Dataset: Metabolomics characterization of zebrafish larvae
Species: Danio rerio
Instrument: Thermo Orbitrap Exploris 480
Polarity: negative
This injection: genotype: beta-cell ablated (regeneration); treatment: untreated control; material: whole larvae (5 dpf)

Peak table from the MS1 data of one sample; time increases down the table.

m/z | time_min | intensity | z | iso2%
783.629 | 2.38 | 6.1e4 | - | -
241.145 | 2.39 | 5.0e5 | 1 | -
187.134 | 2.39 | 4.4e5 | - | -
216.031 | 2.39 | 3.2e5 | - | -
208.047 | 2.39 | 1.9e5 | - | -
225.062 | 2.39 | 1.7e5 | - | -
173.025 | 2.39 | 1.0e5 | - | -
221.027 | 2.39 | 7.9e4 | - | -
160.038 | 2.39 | 7.4e4 | - | -
215.677 | 2.39 | 7.2e4 | - | -
287.045 | 2.39 | 6.5e4 | - | -
299.027 | 2.41 | 5.1e5 | - | -
255.160 | 2.41 | 5.1e5 | 1 | -
306.138 | 2.41 | 3.8e5 | - | -
241.039 | 2.41 | 2.9e5 | - | -
229.181 | 2.41 | 2.5e5 | - | -
178.051 | 2.41 | 2.1e5 | - | -
397.187 | 2.41 | 1.9e5 | - | -
182.119 | 2.41 | 1.9e5 | - | -
400.144 | 2.41 | 1.8e5 | - | -
444.275 | 2.41 | 1.5e5 | - | -
420.116 | 2.41 | 1.5e5 | - | -
300.026 | 2.41 | 1.4e5 | - | -
387.202 | 2.41 | 1.3e5 | - | -
384.185 | 2.41 | 8.6e4 | - | -
301.023 | 2.41 | 7.3e4 | - | -
318.174 | 2.41 | 7.0e4 | - | -
795.518 | 2.41 | 6.0e4 | - | -
357.228 | 2.41 | 6.0e4 | - | -
294.138 | 2.42 | 6.6e5 | 1 | -
285.207 | 2.42 | 6.3e5 | 1 | -
121.030 | 2.42 | 5.2e5 | - | -
417.228 | 2.42 | 4.5e5 | 1 | -
144.046 | 2.42 | 3.7e5 | - | -
503.208 | 2.42 | 2.8e5 | 1 | -
364.180 | 2.42 | 2.1e5 | - | -
354.059 | 2.42 | 1.6e5 | - | -
380.033 | 2.42 | 1.4e5 | 1 | -
378.195 | 2.42 | 1.4e5 | - | -
438.198 | 2.42 | 1.1e5 | - | -
194.906 | 2.42 | 1.1e5 | - | -
253.075 | 2.42 | 1.1e5 | - | -
91.004 | 2.42 | 7.0e4 | - | -
561.379 | 2.42 | 6.8e4 | - | -
152.043 | 2.42 | 6.3e4 | - | -
318.023 | 2.43 | 3.3e5 | - | -
146.025 | 2.43 | 3.0e5 | - | -
150.002 | 2.43 | 2.5e5 | - | -
164.035 | 2.43 | 1.6e5 | - | -
830.497 | 2.43 | 9.2e4 | - | -
223.077 | 2.43 | 8.2e4 | - | -
210.552 | 2.43 | 7.5e4 | - | -
566.203 | 2.43 | 7.2e4 | - | -
507.202 | 2.43 | 6.5e4 | - | -
133.992 | 2.44 | 6.8e5 | - | -
127.001 | 2.44 | 6.5e5 | - | -
154.991 | 2.44 | 3.5e5 | - | -
231.008 | 2.44 | 2.4e5 | - | -
444.081 | 2.44 | 1.7e5 | - | -
290.089 | 2.44 | 1.3e5 | - | -
313.012 | 2.44 | 1.3e5 | - | -
156.987 | 2.44 | 1.1e5 | - | -
639.411 | 2.44 | 6.7e4 | - | -
199.134 | 2.45 | 4.4e5 | 1 | -
257.103 | 2.45 | 1.9e5 | - | -
279.042 | 2.45 | 1.6e5 | - | -
281.097 | 2.45 | 1.3e5 | - | -
327.959 | 2.45 | 1.0e5 | - | -
489.192 | 2.45 | 9.4e4 | - | -
311.071 | 2.46 | 6.8e5 | 1 | -
281.060 | 2.46 | 3.8e5 | - | -
498.289 | 2.46 | 3.2e5 | 1 | -
362.164 | 2.46 | 3.0e5 | - | -
425.182 | 2.46 | 2.5e5 | 1 | -
422.076 | 2.46 | 2.2e5 | - | -
201.113 | 2.46 | 2.1e5 | - | -
334.133 | 2.46 | 2.0e5 | - | -
206.155 | 2.46 | 1.6e5 | - | -
313.166 | 2.46 | 1.3e5 | - | -
395.207 | 2.46 | 1.2e5 | - | -
129.092 | 2.46 | 1.1e5 | - | -
521.218 | 2.46 | 9.7e4 | - | -
363.203 | 2.46 | 9.1e4 | - | -
376.180 | 2.46 | 8.6e4 | - | -
245.139 | 2.46 | 7.8e4 | - | -
315.099 | 2.46 | 7.0e4 | - | -
273.171 | 2.46 | 6.6e4 | - | -
156.895 | 2.46 | 6.2e4 | - | -
79.030 | 2.47 | 4.5e5 | - | -
505.187 | 2.47 | 1.9e5 | - | -
272.060 | 2.47 | 1.8e5 | - | -
306.172 | 2.47 | 1.0e5 | - | -
254.096 | 2.47 | 9.2e4 | - | -
284.035 | 2.47 | 9.1e4 | - | -
159.894 | 2.47 | 8.3e4 | - | -
409.236 | 2.47 | 6.4e4 | - | -
152.033 | 2.49 | 6.0e5 | 1 | 62
118.043 | 2.49 | 2.3e5 | - | -
92.051 | 2.49 | 2.3e5 | - | -
343.212 | 2.49 | 2.0e5 | - | -
270.207 | 2.49 | 1.8e5 | - | -
433.289 | 2.49 | 1.5e5 | - | -
357.222 | 2.49 | 1.2e5 | - | -
373.187 | 2.49 | 1.1e5 | - | -
365.164 | 2.49 | 1.1e5 | - | -
363.991 | 2.49 | 1.1e5 | - | -
165.022 | 2.49 | 8.4e4 | - | -
132.900 | 2.49 | 6.4e4 | - | -
77.015 | 2.49 | 6.0e4 | - | -
187.010 | 2.50 | 5.7e5 | - | -
163.986 | 2.50 | 4.3e5 | 2 | -
250.959 | 2.50 | 2.7e5 | - | -
189.007 | 2.50 | 2.1e5 | - | -
771.630 | 2.50 | 1.8e5 | - | -
211.055 | 2.50 | 1.6e5 | - | -
780.482 | 2.50 | 1.5e5 | 1 | -
198.034 | 2.50 | 1.1e5 | - | -
96.960 | 2.50 | 8.7e4 | - | -
790.503 | 2.50 | 8.7e4 | - | -
89.612 | 2.50 | 7.7e4 | - | -
177.056 | 2.50 | 6.2e4 | - | -
152.030 | 2.51 | 4.9e5 | 1 | -
302.070 | 2.51 | 2.9e5 | - | -
772.633 | 2.51 | 2.9e5 | - | -
255.081 | 2.51 | 2.4e5 | - | -
407.274 | 2.51 | 2.3e5 | - | -
230.983 | 2.51 | 1.7e5 | - | -
360.148 | 2.51 | 1.4e5 | - | -
149.061 | 2.51 | 8.0e4 | - | -
506.190 | 2.51 | 7.7e4 | - | -
271.192 | 2.52 | 5.1e5 | 1 | -
173.118 | 2.52 | 4.6e5 | - | -
435.305 | 2.52 | 3.5e5 | 1 | -
317.160 | 2.52 | 1.2e5 | - | -
770.626 | 2.52 | 9.8e4 | - | -
405.178 | 2.52 | 9.5e4 | - | -
368.175 | 2.52 | 7.0e4 | - | -
867.501 | 2.52 | 6.4e4 | - | -
425.167 | 2.53 | 1.5e5 | - | -
288.128 | 2.53 | 1.2e5 | - | -
151.047 | 2.53 | 1.2e5 | - | -
96.970 | 2.53 | 6.9e4 | - | -
119.053 | 2.53 | 6.5e4 | - | -
273.135 | 2.53 | 6.1e4 | - | -
808.509 | 2.54 | 4.5e5 | - | -
362.172 | 2.54 | 3.0e5 | 1 | -
286.130 | 2.54 | 9.5e4 | - | -
304.159 | 2.54 | 6.0e4 | - | -
292.123 | 2.55 | 4.0e5 | - | -
356.074 | 2.55 | 3.7e5 | - | -
297.280 | 2.55 | 3.6e5 | 1 | -
97.948 | 2.55 | 2.0e5 | - | -
259.155 | 2.55 | 1.9e5 | - | -
322.978 | 2.55 | 1.7e5 | - | -
221.039 | 2.55 | 1.5e5 | - | -
510.068 | 2.55 | 1.5e5 | - | -
329.176 | 2.55 | 1.1e5 | - | -
98.059 | 2.55 | 8.8e4 | - | -
306.102 | 2.55 | 8.8e4 | - | -
289.130 | 2.55 | 8.7e4 | - | -
136.991 | 2.55 | 7.3e4 | - | -
241.964 | 2.55 | 7.3e4 | - | -
408.177 | 2.55 | 7.3e4 | - | -
303.181 | 2.55 | 7.3e4 | - | -
194.906 | 2.55 | 7.1e4 | - | -
400.921 | 2.55 | 6.5e4 | - | -
295.264 | 2.55 | 6.3e4 | - | -
323.143 | 2.55 | 6.2e4 | - | -
120.057 | 2.56 | 2.1e5 | - | -
267.081 | 2.56 | 2.0e5 | - | -
239.966 | 2.56 | 1.3e5 | - | -
253.027 | 2.56 | 1.2e5 | - | -
258.992 | 2.56 | 9.7e4 | - | -
117.929 | 2.56 | 8.0e4 | - | -
112.052 | 2.56 | 7.9e4 | - | -
303.145 | 2.56 | 7.0e4 | - | -
253.075 | 2.56 | 6.5e4 | - | -
309.171 | 2.57 | 6.5e5 | 1 | -
262.075 | 2.57 | 6.0e5 | 1 | -
185.118 | 2.57 | 4.9e5 | 1 | -
869.517 | 2.57 | 4.7e5 | 1 | -
820.513 | 2.57 | 3.1e5 | 1 | -
223.798 | 2.57 | 3.0e5 | - | -
269.082 | 2.57 | 2.8e5 | - | -
809.515 | 2.57 | 2.1e5 | - | -
221.801 | 2.57 | 2.1e5 | - | -
225.796 | 2.57 | 1.8e5 | - | -
273.008 | 2.57 | 1.5e5 | - | -
273.065 | 2.57 | 1.5e5 | - | -
256.192 | 2.57 | 1.4e5 | - | -
436.216 | 2.57 | 1.2e5 | - | -
163.076 | 2.57 | 9.5e4 | - | -
134.865 | 2.57 | 8.6e4 | - | -
325.202 | 2.57 | 8.4e4 | - | -
364.143 | 2.57 | 8.1e4 | - | -
230.140 | 2.57 | 6.1e4 | - | -
398.076 | 2.59 | 5.2e5 | 1 | -
397.187 | 2.59 | 3.4e5 | 1 | -
304.117 | 2.59 | 1.7e5 | - | -
209.045 | 2.59 | 1.6e5 | - | -
